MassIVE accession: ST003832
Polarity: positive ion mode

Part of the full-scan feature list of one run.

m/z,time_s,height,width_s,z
450.117,603,1.2e5,16,-
214.047,603,1.1e5,15,-
264.107,603,9.3e4,16,-
80.973,603,8.7e4,15,-
231.074,603,7.8e4,12,-
181.083,603,7.6e4,18,-
218.078,603,7.1e4,16,-
72.044,603,6.3e4,13,-
217.107,603,5.8e4,504,-
152.047,603,5.1e4,24,-
600.050,604,2.1e5,10,-
136.112,604,8.1e4,152,-
208.154,604,5.2e4,73,-
258.983,604,4.3e4,7,-
622.032,606,2.3e5,12,-
184.010,606,2.2e5,7,-
611.101,606,2.1e5,15,1
216.985,606,1.2e5,22,-
339.103,606,1.0e5,19,-
794.035,606,8.8e4,7,-
338.084,606,8.6e4,13,-
113.107,606,7.0e4,27,-
626.036,606,5.7e4,12,-
207.124,606,4.5e4,62,-
249.063,606,4.1e4,10,-
102.128,607,1.0e5,88,-
608.036,607,9.7e4,13,-
450.005,607,6.6e4,13,-
465.992,607,5.8e4,22,-
274.274,607,5.3e4,135,-
877.045,607,5.1e4,7,-
449.337,607,4.9e4,100,-
241.154,607,4.9e4,69,-
87.055,607,4.4e4,34,-
450.018,609,4.2e5,18,1
855.064,609,1.8e5,12,-
491.032,609,1.4e5,15,-
167.068,609,1.1e5,13,-
310.112,609,9.6e4,19,-
275.134,609,9.5e4,9,-
